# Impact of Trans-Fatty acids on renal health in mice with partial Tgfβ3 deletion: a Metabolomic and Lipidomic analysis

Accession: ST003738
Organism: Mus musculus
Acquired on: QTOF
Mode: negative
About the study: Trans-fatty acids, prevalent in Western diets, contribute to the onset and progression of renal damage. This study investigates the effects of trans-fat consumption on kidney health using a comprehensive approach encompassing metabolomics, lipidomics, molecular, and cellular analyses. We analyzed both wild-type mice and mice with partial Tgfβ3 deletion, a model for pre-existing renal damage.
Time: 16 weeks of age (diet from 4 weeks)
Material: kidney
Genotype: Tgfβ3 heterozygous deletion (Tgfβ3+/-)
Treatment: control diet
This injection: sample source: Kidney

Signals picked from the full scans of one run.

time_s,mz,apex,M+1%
52,340.997,2.4e3,-
52,128.960,2.1e3,-
52,333.076,1.9e3,-
52,401.019,1.7e3,-
52,322.045,1.6e3,-
52,329.233,1.5e3,-
52,372.963,1.4e3,-
52,465.168,1.2e3,-
52,598.245,1.2e3,-
52,132.989,9.9e2,-
52,222.984,9.5e2,-
53,280.983,3.3e3,-
53,330.979,3.2e3,-
53,230.986,2.9e3,-
53,439.154,1.5e3,-
53,182.897,1.1e3,-
53,449.220,9.7e2,-
54,465.980,3.3e3,36
54,108.989,2.3e3,-
54,227.927,2.3e3,-
54,399.922,2.1e3,-
54,317.928,1.8e3,-
54,217.899,1.7e3,-
54,272.926,1.7e3,-
54,402.025,1.6e3,-
54,218.982,1.6e3,-
54,331.976,1.5e3,-
54,401.918,1.5e3,-
54,274.991,1.5e3,-
54,391.961,1.4e3,-
54,183.938,1.4e3,-
54,219.897,1.3e3,-
54,236.971,1.3e3,-
54,473.283,1.2e3,-
54,267.968,1.1e3,-
54,327.135,1.1e3,-
54,305.942,9.9e2,-
54,596.319,9.6e2,-
55,260.976,2.6e3,-
55,303.945,2.2e3,-
55,184.950,2.1e3,-
55,368.088,1.9e3,-
55,235.926,1.8e3,-
55,166.995,1.6e3,-
55,228.936,1.6e3,-
55,290.968,1.4e3,-
55,94.917,1.4e3,-
56,354.072,1.8e3,-
56,300.048,1.7e3,-
56,280.062,9.7e2,-
57,210.910,9.7e2,-
58,243.028,1.9e3,-
58,346.056,1.4e3,-
59,151.897,2.8e3,-
59,135.902,2.5e3,-
59,431.265,1.1e3,-
59,323.030,1.1e3,-
60,380.977,2.5e3,-
60,498.289,1.6e3,-
60,100.953,1.1e3,-
61,459.204,1.5e3,-
61,529.165,1.3e3,-
61,165.913,1.1e3,-
61,595.292,1.0e3,-
62,497.218,2.4e3,38
62,236.105,1.8e3,-
62,221.154,1.6e3,-
62,574.188,1.1e3,-
63,166.920,2.2e3,-
63,343.249,9.6e2,-
64,269.123,3.3e3,16
64,181.064,3.0e3,-
64,430.974,2.3e3,-
64,163.897,1.1e3,-
65,347.093,3.4e3,25
67,152.903,3.3e3,-
67,475.250,1.3e3,-
67,196.894,1.3e3,-
67,158.942,1.1e3,-
68,480.971,1.6e3,-
69,684.202,3.0e3,49
70,309.206,2.1e3,-
71,129.976,1.1e3,-
72,283.137,2.4e3,-
72,387.286,1.3e3,-
72,393.113,1.1e3,-
73,540.273,9.6e2,46
77,656.173,2.0e3,49
77,530.967,1.4e3,-
77,643.328,1.4e3,61
79,315.255,2.4e3,-
80,259.023,2.1e3,-
80,335.223,1.4e3,-
81,164.929,1.6e3,-
81,180.918,1.5e3,-
82,385.224,3.1e3,16
83,777.384,1.1e3,-
84,599.301,2.3e3,42
84,333.136,2.1e3,-
84,475.250,1.3e3,40
